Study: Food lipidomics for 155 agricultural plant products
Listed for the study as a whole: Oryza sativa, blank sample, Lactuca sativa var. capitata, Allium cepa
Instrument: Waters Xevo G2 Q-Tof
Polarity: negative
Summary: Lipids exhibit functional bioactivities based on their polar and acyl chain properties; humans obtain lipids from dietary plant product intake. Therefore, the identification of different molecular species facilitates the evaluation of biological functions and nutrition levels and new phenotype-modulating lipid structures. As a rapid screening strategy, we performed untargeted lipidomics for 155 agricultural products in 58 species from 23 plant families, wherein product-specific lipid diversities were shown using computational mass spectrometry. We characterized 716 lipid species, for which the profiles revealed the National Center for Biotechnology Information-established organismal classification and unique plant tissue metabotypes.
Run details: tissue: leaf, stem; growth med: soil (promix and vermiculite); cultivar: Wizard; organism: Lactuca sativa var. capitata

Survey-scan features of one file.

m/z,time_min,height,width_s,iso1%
136.053,12.03,1.6e2,1,-
127.052,12.03,2.1e2,3,-
670.451,12.04,1.7e2,2,-
485.284,12.04,1.5e2,3,-
157.930,12.04,1.8e2,2,-
691.445,12.05,2.5e2,3,-
107.023,12.05,1.9e2,1,-
673.481,12.05,3.9e2,1,-
739.465,12.05,2.0e2,4,-
144.878,12.06,3.4e2,1,-
697.477,12.06,5.2e2,2,-
769.428,12.07,1.6e2,2,-
320.717,12.07,3.7e2,2,-
124.051,12.07,2.4e2,2,-
134.033,12.07,1.6e2,2,-
756.447,12.08,3.1e2,1,-
694.444,12.08,2.8e2,2,-
791.414,12.08,2.2e2,4,-
144.881,12.09,5.2e2,1,-
485.282,12.09,2.0e2,1,-
195.815,12.09,2.0e2,2,-
793.432,12.09,1.8e2,1,-
789.406,12.09,4.2e2,1,-
753.408,12.09,1.7e2,2,-
669.451,12.10,6.6e2,5,42
672.477,12.10,4.4e2,2,-
696.469,12.11,5.5e2,3,-
756.452,12.13,4.1e2,2,-
120.060,12.13,2.3e2,2,-
182.834,12.13,2.0e2,2,-
758.446,12.13,2.0e2,2,-
322.714,12.14,3.4e2,3,-
195.809,12.14,2.3e2,2,-
123.053,12.14,2.3e2,2,-
124.055,12.15,3.4e2,1,-
670.457,12.15,2.8e2,2,-
107.024,12.15,1.7e2,3,-
673.482,12.15,2.3e2,1,-
144.886,12.17,2.2e2,2,-
937.538,12.17,1.8e2,3,-
106.041,12.17,3.1e2,1,-
324.709,12.17,2.3e2,2,-
669.446,12.17,5.0e2,5,-
758.458,12.18,1.9e2,2,-
187.940,12.18,2.1e2,3,-
142.881,12.20,3.0e2,2,-
670.458,12.20,3.0e2,3,-
324.969,12.20,2.9e2,2,-
791.413,12.20,2.1e2,3,-
698.485,12.20,1.8e2,1,-
756.445,12.21,2.7e2,3,-
322.712,12.21,2.6e2,4,-
137.008,12.21,2.2e2,3,-
139.011,12.21,2.0e2,1,-
734.453,12.22,2.4e2,4,33
124.048,12.22,1.7e2,2,-
142.883,12.22,3.5e2,5,-
127.048,12.24,2.6e2,1,-
124.051,12.25,2.3e2,1,-
697.474,12.26,3.6e2,6,-
734.470,12.26,1.7e2,1,-
691.435,12.26,3.4e2,2,-
197.804,12.26,2.8e2,5,-
137.011,12.26,1.8e2,2,-
324.708,12.26,1.7e2,1,-
123.054,12.27,3.6e2,1,-
320.716,12.27,2.6e2,2,-
732.440,12.27,2.4e2,2,-
109.038,12.28,6.2e2,3,-
124.051,12.28,2.7e2,1,-
157.932,12.28,2.4e2,2,-
696.460,12.29,3.4e2,2,-
257.822,12.29,1.6e2,1,-
144.883,12.29,2.9e2,5,-
195.809,12.29,1.6e2,2,-
694.456,12.30,4.8e2,1,-
697.484,12.30,3.4e2,1,-
322.718,12.30,3.0e2,5,-
129.019,12.30,1.6e2,2,-
672.472,12.30,5.9e2,10,-
197.808,12.31,4.4e2,2,-
110.041,12.31,2.6e2,2,-
698.496,12.31,2.6e2,1,-
937.554,12.31,2.0e2,4,-
793.444,12.32,1.6e2,1,-
691.441,12.33,2.6e2,3,-
157.932,12.33,1.7e2,1,-
485.283,12.33,1.7e2,2,-
201.958,12.34,1.8e2,1,-
734.478,12.34,2.2e2,2,-
870.630,12.34,1.8e2,2,-
142.883,12.35,3.4e2,1,-
146.964,12.35,2.6e2,1,-
123.055,12.35,3.5e2,1,-
195.811,12.35,2.4e2,4,-
698.494,12.35,1.8e2,1,-
937.528,12.36,3.3e2,2,-
187.943,12.36,2.2e2,2,-
110.034,12.36,1.9e2,1,-
756.436,12.36,2.1e2,2,-
694.450,12.36,5.5e2,2,-
697.481,12.36,3.9e2,4,-
780.446,12.36,2.2e2,1,-
127.053,12.36,1.7e2,2,-
672.464,12.37,5.6e2,2,-
144.881,12.37,3.4e2,2,-
758.474,12.37,1.7e2,1,-
322.716,12.38,4.8e2,2,-
670.456,12.38,2.4e2,3,-
106.041,12.38,2.2e2,2,-
754.415,12.38,1.7e2,2,-
696.469,12.39,6.3e2,3,-
124.054,12.40,2.0e2,2,-
144.885,12.40,3.1e2,2,-
755.436,12.40,1.9e2,2,-
669.452,12.41,6.5e2,8,-
123.054,12.41,2.5e2,3,-
120.057,12.41,1.6e2,3,-
763.455,12.41,3.9e2,2,-
937.530,12.41,2.8e2,4,-
673.497,12.41,2.1e2,1,-
146.962,12.42,1.8e2,5,-
691.426,12.42,3.0e2,2,-
673.471,12.42,2.6e2,5,-
322.715,12.43,2.8e2,1,-
758.474,12.43,1.6e2,1,-
144.881,12.45,4.8e2,3,-
674.486,12.45,2.1e2,2,-
696.462,12.45,3.3e2,2,-
672.471,12.46,5.2e2,5,-
322.716,12.46,3.0e2,7,-
753.419,12.46,2.6e2,3,-
146.966,12.46,1.8e2,1,-
754.418,12.46,3.0e2,1,-
791.423,12.46,2.4e2,1,-
692.435,12.47,3.6e2,2,-
812.378,12.47,2.8e2,1,-
485.277,12.47,1.9e2,3,-
107.020,12.47,1.6e2,2,-
697.483,12.47,3.9e2,3,-
670.457,12.47,3.7e2,2,-
119.945,12.47,1.7e2,2,-
734.455,12.48,1.8e2,1,-
669.448,12.49,4.5e2,3,-
142.881,12.49,3.4e2,4,-
107.024,12.49,1.7e2,4,-
197.807,12.49,3.9e2,2,-
146.969,12.50,1.9e2,2,-
106.040,12.50,2.8e2,1,-
729.420,12.50,1.7e2,1,-
669.460,12.51,5.1e2,3,-
127.050,12.51,1.9e2,2,-
110.031,12.51,1.5e2,2,-
756.447,12.52,2.5e2,2,-
758.457,12.52,2.3e2,2,-
142.881,12.52,3.5e2,1,-
148.049,12.53,2.5e2,1,-
793.451,12.53,2.7e2,2,-
755.437,12.53,1.7e2,3,-
136.049,12.53,3.1e2,2,-
672.465,12.54,5.1e2,6,-
739.455,12.55,1.8e2,2,-
144.884,12.55,1.9e2,3,-
756.445,12.56,3.8e2,3,-
672.462,12.56,6.7e2,2,-
322.712,12.57,4.1e2,3,-
123.055,12.57,3.2e2,5,-
673.473,12.58,4.5e2,2,-
146.965,12.58,3.3e2,1,-
181.937,12.58,1.8e2,5,-
144.880,12.59,4.2e2,3,-
793.429,12.59,3.1e2,2,-
729.423,12.59,1.9e2,1,-
735.454,12.59,1.5e2,4,-
134.036,12.59,3.3e2,2,-
197.807,12.60,2.3e2,3,-
106.040,12.60,2.6e2,2,-
699.489,12.61,3.3e2,1,-
734.461,12.61,2.0e2,4,-
769.411,12.62,2.5e2,2,-
187.942,12.62,2.9e2,4,-
769.448,12.62,2.2e2,2,-
146.964,12.62,1.8e2,2,-
694.449,12.63,4.5e2,4,-
691.432,12.63,4.1e2,2,44
756.447,12.63,2.6e2,3,-
195.807,12.63,2.2e2,2,-
734.474,12.64,1.6e2,3,-
791.424,12.64,2.4e2,1,-
793.438,12.64,2.2e2,4,-
146.968,12.64,1.8e2,4,-
757.447,12.64,1.6e2,3,-
119.946,12.64,1.6e2,1,-
758.457,12.65,2.1e2,2,-
324.708,12.65,2.1e2,1,-
670.449,12.65,4.9e2,2,-
673.464,12.65,3.2e2,2,-
761.428,12.65,2.9e2,2,-
320.721,12.66,3.4e2,4,-
144.880,12.67,3.2e2,1,-
739.442,12.67,2.8e2,3,-
729.419,12.67,2.5e2,2,-
123.058,12.67,1.6e2,4,-
815.408,12.67,2.7e2,2,-
137.030,12.69,4.2e2,2,-
322.714,12.69,3.2e2,2,-
142.881,12.69,2.6e2,3,-
813.404,12.69,2.0e2,1,-
739.456,12.70,1.7e2,2,-
691.434,12.70,4.4e2,6,-
698.468,12.70,3.2e2,2,-
737.443,12.71,1.7e2,2,-
182.832,12.71,2.4e2,1,-
791.414,12.72,6.6e2,3,-
673.478,12.72,3.9e2,3,-
692.444,12.72,2.2e2,4,-
144.879,12.72,4.4e2,2,-
739.465,12.72,2.1e2,2,-
759.458,12.73,1.6e2,2,-
694.455,12.73,6.7e2,7,-
322.711,12.73,3.7e2,2,-
734.452,12.73,2.0e2,2,-
148.052,12.73,1.6e2,2,-
174.956,12.74,1.9e2,2,-
320.714,12.74,3.5e2,4,-
670.452,12.74,6.0e2,5,-
137.013,12.74,1.8e2,2,-
763.440,12.74,1.6e2,5,-
187.942,12.75,2.3e2,3,-
815.411,12.77,3.4e2,1,-
231.931,12.77,3.0e2,2,-
793.430,12.77,4.3e2,2,-
216.909,12.77,1.9e2,3,-
763.460,12.77,3.4e2,2,-
320.720,12.78,3.3e2,4,-
791.419,12.78,3.3e2,2,-
699.492,12.78,2.6e2,2,-
124.050,12.78,2.5e2,3,-
691.439,12.78,4.4e2,3,-
144.878,12.78,3.3e2,2,-
219.848,12.79,1.9e2,3,-
123.057,12.79,1.6e2,2,-
157.928,12.79,2.0e2,1,-
769.428,12.80,3.8e2,3,-
793.422,12.80,3.8e2,3,-
322.718,12.80,3.6e2,2,-
813.414,12.80,3.4e2,2,-
814.402,12.80,2.8e2,2,-
673.475,12.80,2.8e2,5,-
698.479,12.80,2.2e2,3,-
195.808,12.81,1.7e2,2,-
780.443,12.81,1.6e2,3,-
160.836,12.82,1.7e2,1,-
162.839,12.82,2.8e2,3,-
792.404,12.82,1.6e2,2,-
758.466,12.83,3.1e2,2,-
187.862,12.83,2.2e2,2,-
795.466,12.83,1.7e2,2,-
257.819,12.84,2.3e2,1,-
322.711,12.85,3.4e2,1,-
146.967,12.85,2.4e2,2,-
160.843,12.85,3.3e2,1,-
691.436,12.85,3.6e2,3,-
692.429,12.85,1.5e2,4,-
123.055,12.86,2.1e2,4,-
162.837,12.86,3.7e2,3,-
187.858,12.86,2.8e2,2,-
130.964,12.87,2.4e2,2,-
134.035,12.87,1.9e2,2,-
320.719,12.88,4.1e2,2,-
322.715,12.88,2.9e2,2,-
124.052,12.88,2.6e2,2,-
304.918,12.89,3.7e2,2,-
142.883,12.89,2.3e2,1,-
164.837,12.90,4.3e2,1,-
120.055,12.90,1.6e2,3,-
697.478,12.91,4.6e2,2,-
673.472,12.91,4.5e2,2,19
672.479,12.91,5.8e2,1,-
146.965,12.92,1.9e2,4,-
182.839,12.92,2.3e2,3,-
694.462,12.93,4.1e2,4,-
670.450,12.93,2.3e2,4,-
137.008,12.95,1.8e2,1,-
672.465,12.95,4.5e2,4,-
697.477,12.95,3.9e2,2,-
187.861,12.95,3.0e2,2,-
324.713,12.96,2.2e2,3,-
132.866,12.96,2.0e2,3,-
304.914,12.97,4.5e2,5,-
694.450,12.97,3.6e2,3,-
322.716,12.97,3.5e2,3,-
219.844,12.97,1.9e2,3,-
121.042,12.97,1.9e2,1,-
695.461,12.97,6.5e2,3,-
136.866,12.97,1.7e2,2,-
320.715,12.98,3.7e2,6,-
160.842,12.98,4.1e2,4,-
132.871,12.99,1.9e2,4,-
673.476,12.99,2.7e2,3,-
162.838,12.99,2.8e2,8,-
182.836,12.99,1.9e2,7,-
189.856,13.00,2.8e2,2,-
134.033,13.00,2.5e2,1,-
130.967,13.01,5.2e2,2,-
106.040,13.01,2.7e2,1,-
669.455,13.01,4.9e2,2,-
691.447,13.01,2.2e2,3,-
109.037,13.02,4.9e2,2,-
294.897,13.02,3.3e2,2,-
256.953,13.02,2.6e2,2,-
142.881,13.02,2.2e2,3,-
187.860,13.02,5.7e2,1,-
693.449,13.02,4.6e2,7,-
322.718,13.04,3.6e2,2,-
670.464,13.04,3.1e2,2,-
170.869,13.04,2.0e2,3,-
219.842,13.04,2.2e2,2,-
672.471,13.04,1.8e2,2,-
206.972,13.04,1.8e2,3,-
187.857,13.04,2.3e2,3,-
148.052,13.05,1.8e2,2,-
164.834,13.05,1.6e2,2,-
123.057,13.06,2.6e2,2,-
696.475,13.06,2.9e2,6,-
134.036,13.06,1.8e2,3,-
205.937,13.07,1.9e2,2,-
144.882,13.07,3.5e2,1,-
188.972,13.07,2.5e2,1,-
130.965,13.07,2.3e2,5,-
187.861,13.08,2.2e2,2,-
106.041,13.11,4.4e2,1,-
219.845,13.11,1.8e2,3,-
669.459,13.11,1.6e2,2,-
671.457,13.11,4.1e2,4,-
672.469,13.12,2.2e2,2,-
189.861,13.12,1.6e2,2,-
162.838,13.12,5.0e2,2,-
137.010,13.13,2.0e2,2,-
146.937,13.14,2.8e2,3,-
276.744,13.14,2.3e2,4,-
187.862,13.15,2.9e2,2,-
144.883,13.15,6.3e2,2,-
669.442,13.15,3.7e2,2,-
106.037,13.15,1.8e2,4,-
184.919,13.15,1.8e2,3,-
109.040,13.16,6.0e2,5,-
206.973,13.17,1.7e2,2,-
160.839,13.17,3.8e2,2,-
210.949,13.17,2.7e2,2,-
694.439,13.17,2.1e2,2,-
164.837,13.17,2.4e2,2,-
176.841,13.18,6.4e2,2,-
322.716,13.19,2.8e2,2,-
137.010,13.19,2.4e2,2,-
144.877,13.19,2.2e2,1,-
168.904,13.20,3.1e2,4,-
136.865,13.20,2.5e2,3,-
162.837,13.20,1.9e2,2,-
228.981,13.20,2.4e2,3,-
130.967,13.20,1.9e2,4,-
160.842,13.20,2.8e2,2,-
210.952,13.21,2.4e2,3,-
142.883,13.21,1.6e2,3,-
234.761,13.22,2.5e2,4,-
210.945,13.23,4.5e2,3,-
320.721,13.23,3.1e2,2,-
230.975,13.23,2.2e2,2,-
205.935,13.23,1.6e2,3,-
693.465,13.24,4.2e2,4,-
212.894,13.24,1.7e2,3,-
278.821,13.25,2.1e2,3,-
280.822,13.26,1.9e2,3,-
144.880,13.28,2.5e2,2,-
206.974,13.28,2.3e2,3,-
223.795,13.28,1.6e2,2,-
230.762,13.29,4.6e2,2,-
230.978,13.29,3.3e2,2,-
214.963,13.29,2.2e2,2,-
232.762,13.31,4.2e2,3,-
136.861,13.31,3.3e2,3,-
168.907,13.31,2.8e2,1,-
144.882,13.31,3.0e2,1,-
280.820,13.31,2.1e2,2,-
234.760,13.31,2.8e2,3,-
109.039,13.32,6.4e2,9,-
166.907,13.32,4.5e2,2,-
102.947,13.33,2.5e2,2,-
160.843,13.33,2.1e2,2,-
162.840,13.33,2.2e2,1,-
280.823,13.34,2.8e2,1,-
176.841,13.36,6.2e2,2,-
278.737,13.36,3.5e2,2,-
205.936,13.36,2.8e2,9,-
210.896,13.36,2.3e2,2,-
671.465,13.36,2.2e2,4,-
322.722,13.37,2.8e2,2,-
228.976,13.37,3.9e2,3,-
223.796,13.37,2.6e2,1,-
203.951,13.37,1.6e2,2,-
